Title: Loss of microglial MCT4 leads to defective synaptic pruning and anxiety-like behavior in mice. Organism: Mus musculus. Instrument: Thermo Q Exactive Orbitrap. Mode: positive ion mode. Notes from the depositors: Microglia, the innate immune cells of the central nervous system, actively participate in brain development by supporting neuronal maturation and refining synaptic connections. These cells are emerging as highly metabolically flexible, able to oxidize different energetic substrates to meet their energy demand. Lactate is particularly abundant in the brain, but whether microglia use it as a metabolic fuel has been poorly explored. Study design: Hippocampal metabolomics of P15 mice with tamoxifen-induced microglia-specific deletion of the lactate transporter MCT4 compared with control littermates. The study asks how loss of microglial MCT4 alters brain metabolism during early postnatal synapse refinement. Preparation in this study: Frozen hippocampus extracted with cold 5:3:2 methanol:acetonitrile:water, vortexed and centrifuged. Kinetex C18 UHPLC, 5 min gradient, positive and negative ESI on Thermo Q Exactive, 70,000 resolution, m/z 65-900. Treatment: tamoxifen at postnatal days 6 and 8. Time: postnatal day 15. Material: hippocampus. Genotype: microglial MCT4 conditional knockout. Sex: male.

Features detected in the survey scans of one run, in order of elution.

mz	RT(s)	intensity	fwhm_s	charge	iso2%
90.009	107	4.9e5	11	-	-
158.986	107	4.7e5	8	-	-
171.149	107	4.7e5	70	-	-
213.983	107	4.7e5	8	-	-
153.994	107	4.3e5	9	-	-
141.984	107	4.2e5	14	-	-
163.133	107	4.1e5	71	-	-
185.115	107	3.9e5	16	-	-
194.022	107	3.7e5	7	-	-
155.987	107	3.5e5	8	-	-
176.144	107	3.4e5	3	-	-
113.071	107	3.0e5	16	-	-
328.915	107	2.9e5	4	-	-
113.017	107	2.6e5	7	-	-
170.118	107	2.3e5	1	-	-
130.522	107	2.2e5	6	-	-
149.024	107	2.0e5	2	-	-
159.084	107	1.8e5	5	-	-
181.988	107	1.8e5	59	-	-
178.991	107	1.6e5	11	-	-
188.128	107	1.4e5	1	-	-
215.125	107	1.4e5	1	-	-
119.026	107	1.3e5	9	-	-
124.544	107	1.3e5	8	-	-
778.697	107	1.3e5	2	-	-
182.994	107	9.5e4	3	-	-
178.159	107	9.3e4	2	-	-
778.412	107	9.1e4	5	-	-
90.005	107	8.2e4	11	-	-
106.029	107	7.6e4	6	-	-
174.128	107	5.7e4	4	-	-
88.509	107	5.1e5	8	-	-
109.524	107	3.9e5	10	-	-
239.175	107	3.0e5	3	-	-
180.022	107	2.5e5	7	-	-
91.006	107	1.2e5	8	-	-
123.081	107	8.8e4	68	-	-
195.020	107	7.5e4	6	-	-
116.524	107	7.4e4	8	-	-
166.991	107	6.9e4	10	-	-
124.040	107	5.7e4	17	-	-
180.045	107	7.6e5	6	-	-
223.142	107	7.2e5	1	-	-
169.978	107	5.5e5	8	-	-
114.091	107	4.6e5	3	-	-
223.988	107	4.4e5	10	-	-
167.999	107	3.3e5	8	-	-
181.015	107	2.8e5	7	-	-
212.012	107	2.4e5	7	-	-
199.015	107	2.2e5	8	-	-
122.097	107	1.5e5	12	-	-
183.010	107	1.3e5	7	-	-
164.067	107	1.3e5	8	-	-
681.360	107	1.2e5	2	-	-
251.125	107	9.8e4	1	-	-
169.006	107	7.9e4	4	-	-
108.023	107	7.0e4	8	-	-
160.984	107	6.4e4	9	-	-
165.983	107	6.4e4	7	-	-
68.993	107	5.8e5	1	-	-
215.979	107	5.1e5	2	-	-
111.522	107	2.7e5	10	-	-
118.032	107	2.2e5	4	-	-
137.000	107	1.3e5	7	-	-
179.014	107	1.1e5	5	-	-
351.951	107	1.1e5	1	-	-
112.520	107	9.4e4	5	-	-
132.035	107	9.4e4	4	-	-
355.876	107	6.5e4	3	-	-
86.097	107	4.7e4	4	-	-
183.982	107	4.7e4	3	-	-
198.128	108	6.3e5	1	1	-
171.100	108	2.9e5	3	-	-
145.986	108	6.3e4	5	-	-
202.126	108	6.2e4	5	-	-
822.560	108	5.2e4	2	-	-
100.112	108	4.6e4	5	-	-
187.127	108	3.7e4	4	-	-
321.131	108	4.5e5	2	-	-
132.531	108	4.2e5	7	-	-
135.081	108	2.6e5	2	-	-
74.097	108	1.9e5	12	-	-
165.076	108	1.2e5	1	-	-
157.006	108	8.7e4	8	-	-
119.523	108	7.7e4	5	-	-
226.012	108	7.3e4	6	-	-
124.956	108	6.8e4	4	-	-
124.059	108	6.7e4	4	-	-
227.011	108	4.5e4	4	-	-
119.086	108	4.2e4	1	-	-
101.060	108	4.0e4	2	-	-
299.149	109	3.1e5	1	1	-
218.064	109	1.3e5	1	-	-
129.536	109	1.2e5	8	-	-
120.081	109	7.7e4	1	-	-
100.051	109	3.5e4	5	-	-
335.165	109	5.3e5	1	2	-
172.133	109	3.1e5	2	-	-
281.190	109	1.0e5	1	-	-
109.101	109	9.1e4	2	-	-
